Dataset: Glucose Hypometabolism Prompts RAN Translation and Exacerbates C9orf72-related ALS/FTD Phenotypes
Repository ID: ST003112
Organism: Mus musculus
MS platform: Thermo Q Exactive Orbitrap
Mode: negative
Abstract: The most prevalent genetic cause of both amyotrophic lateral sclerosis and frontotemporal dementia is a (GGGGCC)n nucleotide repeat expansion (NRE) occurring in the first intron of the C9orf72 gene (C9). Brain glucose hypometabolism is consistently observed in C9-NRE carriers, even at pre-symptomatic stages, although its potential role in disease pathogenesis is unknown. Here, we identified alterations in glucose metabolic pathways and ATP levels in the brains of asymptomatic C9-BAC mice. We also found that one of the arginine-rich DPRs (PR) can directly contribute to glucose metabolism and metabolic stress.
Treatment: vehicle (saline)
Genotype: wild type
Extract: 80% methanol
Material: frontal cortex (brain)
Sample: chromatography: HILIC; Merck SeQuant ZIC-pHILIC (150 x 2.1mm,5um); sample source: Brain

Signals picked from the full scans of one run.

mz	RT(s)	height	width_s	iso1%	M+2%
263.110	466	1.5e7	12	7	1
203.090	466	5.2e6	12	5	1
143.057	466	4.0e6	12	4	1
131.057	466	1.7e6	12	3	-
239.066	466	1.2e6	15	6	33
266.085	466	1.1e6	10	4	-
407.186	466	5.2e5	11	10	-
467.207	467	6.2e5	11	16	-
89.002	469	4.0e5	4	-	-
90.027	470	4.4e6	5	1	-
270.975	470	7.8e5	24	-	-
281.051	470	4.6e5	24	12	-
287.989	470	4.0e5	23	-	-
288.986	471	1.6e6	23	-	-
89.021	471	1.1e6	5	-	-
293.121	472	2.8e6	12	8	1
89.046	472	9.2e5	6	-	-
89.024	476	4.6e8	6	0	1
187.042	476	7.0e7	14	7	1
186.045	476	1.8e7	14	7	25
221.012	476	1.7e6	12	6	3
115.021	476	7.1e5	18	-	-
171.027	477	1.3e6	16	-	-
90.027	478	1.8e7	10	-	-
119.035	478	4.2e6	5	-	-
179.056	478	2.6e6	11	7	-
87.009	478	1.1e6	11	-	-
201.038	478	7.6e5	11	11	-
71.014	478	3.9e5	18	-	-
263.040	478	3.9e5	22	-	-
89.024	479	4.9e8	13	3	1
125.001	479	4.4e5	13	-	-
89.025	481	4.0e8	6	4	1
187.035	481	5.5e5	13	-	-
187.050	481	4.8e5	14	-	-
89.027	483	4.1e6	11	-	-
89.027	483	3.7e6	6	-	-
155.001	483	1.8e6	7	-	-
89.029	483	1.3e6	10	-	-
87.009	483	1.1e6	10	-	-
89.030	483	6.6e5	12	-	-
116.071	485	5.2e6	13	5	-
89.047	487	1.2e6	8	-	-
89.003	488	1.1e6	5	-	-
114.056	489	3.1e6	11	6	-
335.143	489	2.0e6	11	9	-
282.084	489	1.1e6	13	11	-
89.047	489	1.0e6	8	-	-
275.122	489	4.8e5	11	12	-
142.998	489	4.2e5	5	-	-
228.993	490	6.6e5	17	-	-
217.083	493	9.6e5	11	11	-
87.009	493	8.7e5	53	4	63
208.985	493	3.7e5	17	-	-
155.001	494	1.9e6	11	-	-
217.003	494	6.4e5	80	8	-
129.038	494	6.3e5	12	-	-
151.061	495	1.1e6	12	6	-
112.051	495	8.5e5	11	-	-
89.002	495	6.0e5	11	-	-
89.047	499	4.9e5	9	-	-
320.062	500	3.5e6	13	12	3
152.002	500	2.3e6	12	4	5
302.051	500	1.8e6	13	-	-
129.038	500	1.6e6	12	3	-
302.000	500	7.1e5	15	-	-
128.035	501	2.9e7	13	0	1
119.035	501	5.3e6	36	-	-
141.017	501	4.3e6	308	5	1
89.024	502	7.8e7	5	-	-
280.068	502	1.6e6	12	12	-
142.998	502	6.9e5	15	-	-
151.026	504	2.0e7	17	6	1
169.017	505	5.3e5	8	-	-
89.024	506	8.3e7	22	-	-
155.001	506	2.1e6	12	-	-
88.004	506	5.0e5	97	-	-
146.082	506	4.0e5	5	-	-
155.009	507	2.0e6	7	6	2
111.020	507	8.1e5	11	5	-
220.119	508	1.2e6	10	9	-
214.021	511	4.8e5	8	8	-
187.042	512	4.9e5	6	-	-
222.134	515	3.6e6	7	9	-
208.119	515	1.8e6	7	8	-
187.072	515	1.6e6	9	8	1
90.027	515	1.5e6	14	-	-
142.998	515	7.7e5	15	5	-
190.035	515	6.5e5	7	6	-
281.107	515	4.1e5	5	11	-
112.988	515	3.9e5	10	6	-
283.078	516	5.1e5	12	10	-
194.103	516	3.7e5	7	7	-
105.019	518	1.0e6	24	-	-
180.066	521	2.7e6	14	10	-
127.001	521	1.1e6	14	3	1
91.003	521	9.8e5	7	3	-
253.031	521	3.7e5	15	10	-
254.015	522	6.9e6	14	7	2
236.004	522	2.0e6	14	6	2
146.966	522	8.9e5	9	-	-
146.046	523	1.1e6	15	6	-
235.953	524	8.1e5	12	-	-
89.024	529	2.8e7	8	-	-
185.022	532	9.6e6	10	4	1
377.048	532	2.4e6	8	11	3
203.019	532	2.3e6	13	7	1
358.987	532	1.3e6	8	9	6
389.049	532	5.8e5	8	11	-
137.035	533	6.5e5	11	6	-
140.986	533	5.1e5	24	-	-
102.019	534	4.7e5	20	4	-
189.040	536	2.1e6	10	8	1
157.036	539	3.8e5	6	-	-
181.072	541	1.7e6	13	6	-
90.028	541	7.0e5	10	-	-
124.991	543	2.4e7	14	2	5
317.018	543	2.5e6	14	9	4
298.956	543	1.7e6	15	-	-
376.933	543	6.8e5	17	16	14
299.007	543	3.9e5	15	9	5
89.024	545	2.1e7	14	3	-
157.036	547	7.1e5	10	5	-
171.066	548	1.2e6	13	8	-
89.024	550	1.8e7	9	4	-
75.009	550	4.8e5	32	-	-
226.996	552	1.7e6	34	6	31
232.979	555	4.8e5	18	-	-
88.004	555	4.7e5	58	-	-
172.958	556	1.6e6	32	-	-
189.004	556	5.4e5	14	7	4
326.961	557	5.5e5	6	9	-
152.996	560	2.7e6	9	3	-
155.001	560	2.6e6	43	-	-
345.022	560	9.4e5	9	10	10
318.931	560	7.1e5	10	8	-
87.009	560	5.5e5	20	-	-
196.028	561	2.8e6	11	5	5
126.905	561	2.6e6	13	-	-
239.077	561	5.6e5	23	10	-
88.040	562	2.0e6	4	-	-
89.024	565	1.5e7	23	-	-
316.116	566	1.3e7	11	11	2
242.080	566	2.5e6	11	7	1
170.997	566	1.1e6	16	3	5
252.066	566	7.9e5	13	8	5
239.115	566	5.4e5	10	9	-
130.051	566	5.1e5	7	-	-
387.164	568	3.6e6	11	13	2
132.030	568	2.0e6	11	4	-
181.029	568	9.6e5	13	5	5
343.050	568	6.1e5	13	12	-
88.040	569	2.8e7	7	4	-
131.059	571	6.9e5	6	6	-
189.088	572	4.5e5	11	8	-
130.062	573	7.3e7	13	0	1
88.040	573	3.7e7	12	3	-
261.131	573	6.2e6	11	9	1
392.201	573	2.6e6	8	11	2
105.019	573	1.6e6	11	4	-
212.065	573	7.1e5	22	7	-
654.339	573	6.9e5	10	27	5
304.078	573	5.3e5	14	-	-
294.993	573	4.5e5	19	-	-
523.270	573	3.9e5	11	26	-
131.065	574	3.3e6	13	2	-
283.113	574	1.2e6	24	9	-
785.408	574	3.8e5	10	32	8
130.057	577	4.3e5	13	-	-
89.043	578	9.8e5	11	-	-
126.031	578	4.3e5	8	-	-
127.051	579	1.2e6	12	7	-
112.051	581	6.8e6	50	4	-
155.001	581	2.7e6	18	-	-
130.087	583	6.1e5	34	-	-
126.031	583	5.7e5	28	5	-
292.067	584	1.9e6	11	11	-
74.025	584	3.6e5	11	-	-
118.051	585	2.3e7	11	4	1
310.078	585	3.4e6	11	12	2
173.009	585	2.5e6	18	7	-
142.998	585	1.1e6	17	6	-
236.004	585	4.9e5	24	8	-
309.094	585	4.7e5	12	14	-
208.985	585	4.2e5	46	9	36
154.062	586	5.2e6	15	6	1
129.019	586	2.7e6	67	-	-
139.984	586	2.5e6	10	-	-
131.046	586	4.8e5	11	-	-
226.996	587	1.8e6	22	7	31
292.016	587	1.5e6	10	-	-
174.040	587	5.0e5	24	6	-
254.015	589	1.7e6	19	7	2
89.024	590	1.1e7	6	-	-
88.040	590	8.7e6	5	-	-
94.980	590	3.9e5	72	-	-
135.030	592	2.3e7	10	4	1
89.024	592	1.1e7	5	-	-
327.056	592	2.5e6	10	12	3
308.995	592	1.2e6	11	-	-
